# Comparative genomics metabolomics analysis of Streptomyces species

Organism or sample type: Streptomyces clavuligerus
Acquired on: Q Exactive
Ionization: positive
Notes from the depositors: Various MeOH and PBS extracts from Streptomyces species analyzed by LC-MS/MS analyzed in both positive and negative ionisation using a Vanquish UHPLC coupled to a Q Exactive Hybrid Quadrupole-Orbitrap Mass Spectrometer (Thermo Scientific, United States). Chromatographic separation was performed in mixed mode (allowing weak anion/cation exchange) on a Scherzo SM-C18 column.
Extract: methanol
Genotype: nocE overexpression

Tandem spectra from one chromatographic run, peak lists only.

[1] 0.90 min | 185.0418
moz <- c(84.081, 70.066, 127.087, 85.029)
height <- c(100, 48, 29, 19)

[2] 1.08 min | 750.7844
moz <- c(122.925, 258.899, 242.925, 190.912, 106.951, 274.873, 394.874, 174.938, 326.887, 378.900)
height <- c(100, 45, 22, 16, 15, 12, 10, 9, 7, 5)

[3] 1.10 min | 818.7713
moz <- c(122.925, 258.899, 242.925, 106.951, 190.912, 394.874, 274.873, 378.901, 174.938, 326.886, 462.861, 165.967, 207.014, 410.847, 149.993)
height <- c(100, 52, 32, 19, 19, 16, 16, 10, 9, 8, 6, 5, 5, 4, 4)

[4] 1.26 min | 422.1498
moz <- c(211.083, 210.080, 212.074, 213.078, 88.076, 213.121, 70.066, 123.011)
height <- c(100, 97, 81, 74, 7, 7, 5, 5)

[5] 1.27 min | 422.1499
moz <- c(212.075, 210.080, 214.079, 211.083, 213.078, 88.076)
height <- c(100, 31, 22, 16, 14, 4)

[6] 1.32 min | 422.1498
moz <- c(212.075, 210.080, 214.079, 211.083, 213.078, 88.076)
height <- c(100, 30, 22, 15, 13, 4)

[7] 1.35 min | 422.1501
moz <- c(212.075, 210.080, 214.079, 211.083, 213.078, 88.076)
height <- c(100, 30, 21, 16, 13, 4)

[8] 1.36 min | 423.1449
moz <- c(212.075, 210.080, 214.079, 211.083, 213.078, 88.076)
height <- c(100, 32, 22, 15, 13, 4)

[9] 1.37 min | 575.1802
moz <- c(232.061, 233.064, 366.109, 365.105, 203.053, 144.993, 204.056, 185.042, 186.045)
height <- c(100, 59, 55, 37, 22, 9, 9, 9, 4)

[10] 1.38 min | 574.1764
moz <- c(232.061, 366.109, 233.064, 365.105, 203.053, 144.993, 185.042, 204.056, 186.045)
height <- c(100, 61, 58, 36, 21, 10, 9, 9, 4)

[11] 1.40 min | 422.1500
moz <- c(212.074, 210.080, 214.079, 211.083, 213.078, 88.076)
height <- c(100, 32, 22, 17, 13, 4)

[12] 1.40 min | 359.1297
moz <- c(210.079, 152.057, 212.074, 70.066, 84.081, 211.083, 153.041)
height <- c(100, 73, 27, 5, 4, 4, 4)

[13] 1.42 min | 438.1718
moz <- c(210.079, 112.051, 113.054, 266.037, 229.130, 284.047, 211.083, 113.048)
height <- c(100, 92, 26, 17, 15, 11, 8, 5)

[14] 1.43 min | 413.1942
moz <- c(210.079, 204.087, 144.066, 204.123, 186.076)
height <- c(100, 40, 35, 16, 4)

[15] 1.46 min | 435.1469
moz <- c(226.074, 210.079, 100.076, 123.011)
height <- c(100, 42, 20, 5)

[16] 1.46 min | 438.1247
moz <- c(112.051, 210.079, 113.054, 229.130, 266.037, 284.047, 113.048, 211.083)
height <- c(100, 63, 28, 11, 10, 7, 6, 6)

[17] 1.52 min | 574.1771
moz <- c(232.061, 233.064, 366.108, 365.105, 203.053, 144.993, 185.042, 204.056, 210.079)
height <- c(100, 60, 59, 41, 22, 10, 9, 8, 5)

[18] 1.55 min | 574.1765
moz <- c(232.061, 366.108, 233.064, 365.106, 203.052, 144.993, 204.056, 185.043, 204.087, 210.079, 282.009)
height <- c(100, 63, 61, 40, 20, 11, 9, 8, 6, 5, 4)

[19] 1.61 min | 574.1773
moz <- c(232.061, 366.109, 233.064, 365.105, 203.053, 185.042, 144.993, 204.056, 72.081)
height <- c(100, 61, 60, 41, 18, 12, 10, 10, 5)

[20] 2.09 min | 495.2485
moz <- c(187.108, 286.176, 70.066, 197.129, 169.134, 72.081)
height <- c(100, 79, 71, 19, 18, 12)

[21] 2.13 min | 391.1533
moz <- c(212.074, 210.079, 211.083, 158.081, 86.097, 70.066, 88.076)
height <- c(100, 31, 20, 6, 4, 4, 4)

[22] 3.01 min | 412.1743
moz <- c(210.079, 142.086, 203.103, 70.066, 124.076)
height <- c(100, 54, 32, 10, 4)

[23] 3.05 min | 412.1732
moz <- c(210.080, 142.086, 203.103, 70.066, 124.076)
height <- c(100, 57, 29, 9, 5)

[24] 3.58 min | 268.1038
moz <- c(136.062, 268.101, 157.050, 197.056, 132.066, 187.060, 85.029, 222.097, 86.061, 114.055, 250.091, 152.057, 204.086, 72.045, 169.049, 97.029, 84.045, 156.066)
height <- c(100, 79, 51, 49, 37, 29, 24, 18, 15, 14, 12, 12, 10, 9, 7, 7, 6, 6)

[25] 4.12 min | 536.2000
moz <- c(152.057, 536.204, 153.061, 174.039, 241.211, 504.180, 492.563, 117.055)
height <- c(100, 24, 22, 7, 5, 5, 5, 4)

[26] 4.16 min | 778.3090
moz <- c(152.057, 138.055, 153.061, 204.088, 205.090)
height <- c(100, 15, 13, 8, 5)

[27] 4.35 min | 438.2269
moz <- c(70.066, 229.155, 210.079)
height <- c(100, 93, 12)

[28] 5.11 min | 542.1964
moz <- c(267.095, 239.100, 180.063, 70.066, 183.149, 343.199)
height <- c(100, 32, 28, 13, 8, 7)

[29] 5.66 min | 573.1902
moz <- c(298.090, 299.093, 226.068, 227.072, 208.058, 209.062)
height <- c(100, 100, 18, 10, 6, 4)

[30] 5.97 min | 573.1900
moz <- c(299.093, 298.089, 226.068, 227.072, 208.059)
height <- c(100, 95, 16, 11, 6)

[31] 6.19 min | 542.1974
moz <- c(267.095, 239.100, 180.064, 70.066)
height <- c(100, 27, 24, 5)

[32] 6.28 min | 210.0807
moz <- c(194.048, 184.064, 166.053, 123.011, 72.045)
height <- c(100, 43, 31, 30, 17)

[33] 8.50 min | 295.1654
moz <- c(139.050, 295.164, 121.040, 148.039, 232.169, 277.192, 93.070, 84.081, 83.050, 136.076, 120.081, 70.066, 95.086, 79.055, 81.070, 86.097, 97.065, 97.102)
height <- c(100, 85, 19, 15, 10, 9, 7, 7, 7, 7, 6, 6, 6, 5, 5, 5, 5, 5)

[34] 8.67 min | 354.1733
moz <- c(354.169, 233.154, 131.086, 187.148, 70.066, 95.086, 168.065, 149.060, 122.027, 177.091, 215.143, 159.117, 140.071, 109.102, 145.101, 91.055, 86.097, 105.070)
height <- c(100, 97, 88, 87, 85, 83, 75, 69, 68, 67, 66, 59, 58, 57, 53, 52, 51, 51)

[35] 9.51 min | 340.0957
moz <- c(228.051, 227.048, 182.046, 181.043, 198.096, 297.109, 197.092, 263.067, 282.086, 80.050)
height <- c(100, 54, 42, 35, 15, 12, 10, 10, 5, 5)

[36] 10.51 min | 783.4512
moz <- c(184.073, 86.097, 125.000, 403.220, 404.223)
height <- c(100, 22, 11, 7, 7)

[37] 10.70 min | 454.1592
moz <- c(251.137, 454.161, 138.053, 154.084, 226.014, 357.109, 244.025)
height <- c(100, 54, 22, 21, 10, 10, 6)

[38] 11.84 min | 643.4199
moz <- c(333.204, 334.207, 109.102, 626.412, 95.086, 107.086, 93.071, 86.097, 81.071, 83.086, 133.102, 105.071)
height <- c(100, 97, 8, 8, 7, 6, 6, 5, 5, 4, 4, 4)

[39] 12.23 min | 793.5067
moz <- c(793.506, 269.136, 447.273, 146.982, 86.097, 81.071, 610.491, 95.086, 734.480, 775.506, 79.055, 93.071, 169.048, 391.248)
height <- c(100, 65, 22, 12, 7, 5, 5, 4, 4, 3, 3, 3, 3, 3)

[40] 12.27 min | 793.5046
moz <- c(793.506, 269.136, 447.271, 146.982, 86.097, 610.491, 81.071, 734.484, 109.102, 95.086, 79.055, 391.246)
height <- c(100, 75, 32, 10, 6, 6, 6, 4, 4, 4, 4, 4)

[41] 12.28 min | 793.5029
moz <- c(793.505, 269.136, 447.272, 146.982, 86.097, 610.491, 81.071, 693.428, 93.071, 734.484, 95.086, 169.048)
height <- c(100, 72, 20, 9, 8, 7, 5, 4, 3, 3, 3, 3)

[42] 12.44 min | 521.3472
moz <- c(521.341, 119.049, 109.102, 309.207, 95.086, 81.070, 503.336, 93.070, 107.086, 97.102, 293.212, 327.217, 91.055, 83.086, 105.070, 119.086, 79.055, 133.101)
height <- c(100, 80, 29, 28, 23, 20, 16, 15, 14, 14, 13, 12, 12, 12, 11, 11, 11, 10)

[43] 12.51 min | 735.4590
moz <- c(409.208, 735.461, 160.035, 242.149)
height <- c(100, 38, 22, 4)

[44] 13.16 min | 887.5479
moz <- c(887.546, 109.102, 81.070, 107.086, 367.209, 83.086, 79.055, 95.086, 91.055, 577.334, 97.102, 349.198, 93.070, 335.217, 105.070, 125.097, 341.306, 187.852)
height <- c(100, 16, 13, 11, 11, 10, 10, 9, 9, 9, 8, 8, 8, 7, 7, 6, 6, 6)

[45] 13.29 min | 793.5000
moz <- c(337.162, 407.240, 793.491, 295.152, 169.047, 269.136, 156.039, 97.026, 457.276, 409.256, 324.155, 693.415, 96.019, 113.021)
height <- c(100, 33, 30, 18, 18, 17, 14, 9, 7, 6, 6, 5, 5, 4)

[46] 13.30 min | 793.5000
moz <- c(337.162, 407.241, 793.490, 295.152, 269.136, 156.039, 169.047, 97.026, 457.277, 693.417, 409.255, 96.019, 324.154, 146.982)
height <- c(100, 32, 28, 21, 17, 16, 16, 8, 7, 7, 7, 7, 6, 4)

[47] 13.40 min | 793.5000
moz <- c(337.162, 407.240, 793.495, 169.047, 295.152, 156.039, 269.136, 409.255, 97.026, 457.276)
height <- c(100, 27, 18, 16, 16, 14, 12, 7, 6, 5)

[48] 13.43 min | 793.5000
moz <- c(337.162, 407.241, 793.494, 169.047, 156.039, 269.136, 295.152, 409.256, 97.027, 96.019, 146.982)
height <- c(100, 25, 19, 15, 14, 12, 12, 7, 6, 4, 4)

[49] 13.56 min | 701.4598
moz <- c(661.294, 89.059, 133.086, 660.291, 177.112, 333.204, 503.308, 335.219, 334.207, 392.249)
height <- c(100, 34, 23, 12, 7, 6, 5, 4, 4, 4)

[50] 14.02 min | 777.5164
moz <- c(321.167, 337.162, 391.245, 169.047, 407.240, 609.398, 156.039, 269.136, 295.152, 97.026, 96.019, 392.253, 393.261)
height <- c(100, 45, 21, 17, 16, 15, 14, 10, 7, 7, 6, 5, 5)

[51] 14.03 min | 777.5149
moz <- c(321.167, 337.162, 169.047, 156.039, 391.245, 609.397, 407.241, 269.136, 295.152, 97.027, 409.257, 96.019, 113.021, 225.110, 393.260, 188.030, 392.253)
height <- c(100, 53, 23, 20, 17, 16, 16, 10, 9, 8, 8, 7, 5, 5, 4, 4, 4)

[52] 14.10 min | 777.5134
moz <- c(321.167, 777.509, 337.162, 169.047, 393.260, 156.039, 391.248, 609.396, 407.239, 97.027, 269.137, 409.258, 96.019, 281.137, 279.158, 81.071, 295.152, 109.102)
height <- c(100, 70, 48, 17, 15, 10, 10, 10, 9, 8, 8, 7, 5, 5, 5, 5, 5, 5)

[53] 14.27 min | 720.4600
moz <- c(109.102, 210.110, 107.086, 81.071, 95.086, 476.264, 532.290, 149.097, 473.558, 93.070, 548.363, 170.118, 79.055, 111.081, 223.932, 293.177, 97.102, 125.097)
height <- c(100, 94, 73, 55, 43, 41, 41, 39, 39, 39, 36, 34, 32, 31, 31, 31, 30, 30)

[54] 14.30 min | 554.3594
moz <- c(554.359, 171.056, 213.017, 170.048, 95.086, 196.094, 267.132, 424.295)
height <- c(100, 67, 13, 7, 3, 3, 3, 3)

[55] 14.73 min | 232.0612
moz <- c(146.989, 201.621, 212.774, 114.877, 88.485, 86.504, 76.377)
height <- c(100, 33, 29, 29, 27, 26, 24)

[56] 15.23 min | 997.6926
moz <- c(997.694, 81.071, 95.086, 335.218, 107.086, 93.070, 685.467, 79.055, 91.055, 83.086, 317.208, 109.102, 333.203, 349.197, 135.116, 351.215, 618.151, 147.116)
height <- c(100, 21, 20, 18, 18, 17, 15, 15, 14, 11, 10, 9, 8, 8, 7, 7, 7, 7)

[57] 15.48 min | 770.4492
moz <- c(770.450, 90.977, 158.964, 226.951, 259.092, 362.926, 430.914, 260.095)
height <- c(100, 59, 32, 28, 8, 6, 3, 3)

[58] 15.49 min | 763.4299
moz <- c(763.431, 90.977, 226.951, 158.964, 745.434, 362.926, 213.017, 218.920, 423.894, 741.944, 462.035, 78.100)
height <- c(100, 43, 39, 21, 8, 6, 6, 6, 5, 4, 4, 3)

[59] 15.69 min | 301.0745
moz <- c(301.075, 125.069, 70.066, 84.082, 103.124, 86.097)
height <- c(100, 23, 8, 7, 7, 6)
